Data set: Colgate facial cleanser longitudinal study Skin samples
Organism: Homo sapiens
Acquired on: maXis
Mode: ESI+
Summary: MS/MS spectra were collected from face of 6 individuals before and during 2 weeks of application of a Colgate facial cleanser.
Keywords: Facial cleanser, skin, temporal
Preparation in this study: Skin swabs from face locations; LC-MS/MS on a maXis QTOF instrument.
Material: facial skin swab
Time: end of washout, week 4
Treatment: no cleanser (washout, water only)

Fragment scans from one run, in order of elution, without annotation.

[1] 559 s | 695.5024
83.048	18
94.067	13
115.077	10
115.111	12
157.118	11
177.096	17
177.160	10
208.099	12
227.204	14
234.174	9
243.287	10
247.170	12
249.267	16
255.164	8
263.156	13
271.154	14
283.109	11
291.164	8
298.823	9
315.129	12
325.126	13
328.310	13
336.228	9
378.246	14
380.238	14
413.283	8
415.308	9
429.267	12
439.295	11
611.392	10
649.412	10
677.569	14
692.511	14
693.432	21
693.507	9
695.503	100

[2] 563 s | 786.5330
87.044	2
123.093	3
124.086	100
125.090	7
125.902	2
157.123	2
173.118	2
175.133	2
205.189	2
233.169	4
251.046	4
255.158	2
326.273	2
327.072	7
328.085	2
350.171	2
363.176	4
383.141	16
439.199	15
440.207	5
495.262	18
496.275	5
497.278	2
529.330	2
551.327	11
552.346	7
553.332	2
607.378	14
608.391	7
608.425	4
663.454	50
664.461	24
665.456	7
679.458	2
783.628	2
786.537	10

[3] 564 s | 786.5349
95.049	3
116.031	4
117.091	8
123.094	4
124.086	100
125.090	13
127.153	3
191.078	4
193.113	4
197.075	4
219.162	4
233.170	4
309.266	4
327.079	7
328.069	4
340.063	3
363.190	4
383.150	11
384.148	4
438.895	3
439.197	7
440.202	5
495.264	22
496.267	13
497.274	5
525.124	3
551.325	22
552.333	8
607.390	22
663.454	60
663.852	3
664.450	36
665.463	10
677.456	3
783.629	9
786.535	15

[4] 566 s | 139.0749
121.042	100

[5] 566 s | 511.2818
120.031	20
124.087	15
125.084	11
135.119	18
142.938	100
160.948	11
161.142	13
165.130	10
166.095	16
175.115	20
184.141	12
203.145	15
207.207	10
217.029	13
239.171	28
244.788	11
252.262	8
252.890	10
264.267	11
267.226	12
269.229	8
271.172	16
289.173	16
292.300	15
310.319	18
339.180	11
381.809	12
437.244	9
451.438	8
470.329	15
472.314	11
490.439	9
492.477	22
493.427	9
495.375	16
509.348	8

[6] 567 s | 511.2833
87.044	11
124.087	7
142.938	100
153.093	9
161.952	9
175.139	13
277.181	8
295.227	8
329.209	3
375.265	5
413.338	5
415.332	7
419.945	2
445.325	10
453.229	5
489.808	13
506.294	3
508.436	4

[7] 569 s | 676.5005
77.061	3
97.066	4
99.082	4
101.096	14
115.075	19
115.112	65
116.117	4
117.090	100
118.092	3
159.141	5
165.160	3
173.109	3
173.153	80
174.156	11
175.133	71
176.134	17
215.125	4
224.131	3
227.237	3
231.156	4
231.192	19
233.175	46
234.177	8
291.217	28
309.232	3
349.257	6
359.217	3
365.294	3
367.266	5
407.300	7
465.331	4
523.391	4
581.433	3
593.999	3
601.255	3
639.451	3

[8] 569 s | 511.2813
84.079	9
97.064	19
124.085	11
142.938	100
153.053	10
175.064	11
177.116	5
187.136	10
189.115	12
212.122	10
225.108	12
228.786	10
237.145	17
239.123	17
241.104	11
253.108	10
274.784	8
281.173	15
307.223	8
336.792	9
349.200	10
361.806	7
381.806	14
394.353	11
429.322	8
432.239	3
453.388	9
469.310	11
487.776	10
489.831	8
493.318	10
494.487	5
509.409	10
511.279	24

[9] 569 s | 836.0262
99.080	14
101.100	14
117.092	10
147.079	15
197.092	13
203.129	11
229.135	19
231.190	13
233.172	13
245.021	17
257.253	9
265.998	11
277.207	13
281.248	15
309.277	56
327.224	10
353.231	12
357.159	11
359.954	20
377.160	12
380.202	11
408.307	10
429.299	12
431.418	16
451.941	9
469.447	12
471.955	12
472.931	13
515.960	13
675.980	16
695.998	11
775.667	10
808.001	17
819.704	12
832.637	12
836.027	100

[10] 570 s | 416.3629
97.074	18
99.043	18
127.148	20
148.058	22
150.130	15
150.845	5
151.075	44
152.079	23
161.120	14
165.168	15
172.106	21
173.114	12
189.131	8
191.094	12
192.115	18
223.085	3
248.170	14
302.252	8
337.313	11
338.218	19
355.185	12
361.091	11
363.220	14
386.325	11
401.243	10
404.106	14
413.929	9
414.286	17
416.366	100

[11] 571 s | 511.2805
113.066	18
124.084	17
142.939	100
157.102	14
160.945	4
193.083	16
195.138	14
207.138	10
219.135	7
253.264	16
262.844	10
274.201	9
324.181	8
415.419	8
444.803	9
455.226	14
469.161	8
473.336	3
482.350	9
491.358	11
496.371	5
497.313	4
509.532	12

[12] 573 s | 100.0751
100.074	51
100.113	100

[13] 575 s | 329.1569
97.066	14
98.981	9
121.016	11
123.121	13
125.058	11
149.132	14
165.095	15
183.060	16
205.043	16
226.114	10
269.257	8
291.228	14
311.181	12
327.078	12
327.169	20
329.160	100

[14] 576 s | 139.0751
138.066	23
138.103	19
139.075	100
139.116	13

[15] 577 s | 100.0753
100.061	61
100.076	100
100.109	21

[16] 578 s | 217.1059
174.065	22
174.958	13
189.128	15
217.103	100

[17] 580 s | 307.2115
171.013	45
172.008	31
183.096	21
205.087	17
207.138	23
224.118	28
229.192	18
232.164	9
234.155	21
239.116	44
259.239	22
261.216	25
270.157	15
307.215	100

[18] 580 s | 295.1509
179.065	15
235.130	18
237.110	39
241.156	42
249.106	13
254.030	20
277.271	8
292.774	5
293.125	16
295.150	100

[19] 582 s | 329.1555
135.114	22
171.007	11
173.022	7
193.118	11
197.076	14
209.122	14
215.108	14
223.115	9
235.181	15
240.109	12
263.890	11
267.185	24
269.137	17
283.148	18
327.196	20
329.156	100

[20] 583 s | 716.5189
81.030	7
99.082	4
101.095	7
115.074	8
115.112	40
116.113	3
117.090	39
159.135	4
173.152	100
174.157	16
175.133	19
214.154	9
231.197	26
232.198	3
233.175	20
234.175	4
243.174	15
249.204	8
272.700	4
289.240	5
291.214	12
301.221	4
309.231	4
311.217	5
347.282	6
371.238	4
387.264	5
427.300	4
429.280	9
430.287	3
445.326	4
487.320	5
543.385	4
559.377	4
601.423	3
602.428	4

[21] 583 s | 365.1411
97.060	3
98.098	10
109.062	11
127.119	9
133.100	5
155.099	7
166.094	3
243.099	7
263.204	7
337.915	15
347.244	8
363.168	7
363.215	8
363.242	8
365.138	100

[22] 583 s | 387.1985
100.114	10
107.084	13
137.096	9
157.049	13
167.053	24
183.107	12
185.079	7
192.113	6
201.147	7
255.129	12
276.911	8
341.196	12
343.052	10
345.196	4
352.217	7
356.081	9
360.093	10
385.180	8
385.246	14
387.197	100

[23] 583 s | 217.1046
103.036	9
157.122	13
176.973	10
217.103	100

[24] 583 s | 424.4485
111.057	14
125.079	7
141.081	8
143.070	8
167.140	8
189.011	10
189.154	14
195.117	12
205.126	11
223.085	12
223.114	8
226.216	12
237.083	11
251.165	7
271.231	14
275.163	9
285.257	17
294.140	8
295.114	11
343.169	8
351.179	8
365.183	11
377.324	5
386.134	7
389.264	7
389.325	9
422.237	16
424.447	100

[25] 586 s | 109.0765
96.651	5
109.075	100

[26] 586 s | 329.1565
155.106	13
169.162	18
177.089	20
183.060	17
197.074	13
197.091	20
217.135	12
232.179	8
235.076	20
235.099	10
255.117	10
257.092	4
257.181	14
267.182	10
271.149	12
281.118	10
283.149	24
293.145	14
298.163	13
305.976	16
327.140	20
329.154	100

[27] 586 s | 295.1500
139.143	10
195.172	7
197.052	8
201.165	15
219.162	11
221.108	10
235.127	36
237.106	9
252.971	2
277.273	11
279.190	8
293.131	12
293.168	7
295.153	100

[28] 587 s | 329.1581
100.114	15
125.060	8
128.957	4
175.098	12
175.188	8
197.077	21
198.080	13
202.118	11
239.100	12
255.130	22
263.891	12
269.142	6
273.204	12
307.214	21
312.183	6
313.186	8
326.662	5
326.978	14
327.085	10
327.144	27
327.172	14
327.241	10
327.316	9
329.154	100

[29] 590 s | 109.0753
92.045	17
109.077	100

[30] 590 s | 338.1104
108.092	26
143.106	25
167.138	32
184.082	23
195.059	16
196.141	26
251.096	22
263.158	37
265.124	14
277.141	32
277.291	25
279.115	40
280.114	10
321.313	17
321.351	6
334.335	6
336.129	32
338.106	100

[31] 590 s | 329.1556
99.084	8
121.057	6
197.077	10
203.071	7
225.009	6
229.105	10
230.162	2
238.115	6
253.103	9
253.181	7
255.121	12
262.078	6
286.321	9
307.217	14
327.143	16
327.177	13
327.245	5
329.157	100

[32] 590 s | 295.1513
111.114	9
123.041	7
125.021	10
138.135	8
167.105	9
195.097	3
223.096	11
223.126	16
235.134	21
237.178	9
249.967	5
256.261	9
277.139	9
293.130	6
293.163	14
293.208	7
295.150	100

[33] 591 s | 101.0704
100.075	15
100.117	15
100.947	6
101.070	100

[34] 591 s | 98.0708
97.070	28
98.071	100

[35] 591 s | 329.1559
107.081	11
135.008	8
137.056	6
163.116	12
163.146	8
171.008	5
173.104	7
209.147	5
217.173	9
237.093	5
242.110	9
255.116	14
259.065	7
265.084	8
269.152	8
283.156	7
301.159	6
308.219	9
309.289	5
327.217	6
329.154	100

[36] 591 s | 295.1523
80.946	12
83.012	6
125.014	7
127.071	7
223.134	17
231.954	8
235.127	9
237.027	13
237.068	16
237.113	43
238.102	14
239.120	14
241.157	16
272.979	6
277.209	14
279.225	19
293.152	22
293.184	12
293.225	16
295.154	100

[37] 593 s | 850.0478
171.105	9
181.079	6
187.035	6
241.149	9
247.001	10
263.817	6
271.155	9
276.975	8
288.210	5
291.217	9
299.062	6
299.927	8
316.156	7
319.942	7
339.946	7
341.930	6
355.065	7
400.161	7
451.267	6
463.139	7
529.157	9
537.309	9
541.983	7
563.985	6
567.293	5
583.958	6
675.979	36
676.998	7
693.999	9
694.997	7
805.533	8
807.995	100
808.996	18
810.996	9
847.652	7
850.044	55

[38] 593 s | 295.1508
80.945	17
86.057	16
125.078	5
195.076	15
219.185	16
237.107	15
260.052	16
261.071	14
279.116	13
293.087	10
293.128	17
293.161	13
293.238	12
295.153	100

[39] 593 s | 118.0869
98.948	20
118.089	100

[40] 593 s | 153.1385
152.079	15
153.077	32
153.095	37
153.139	100
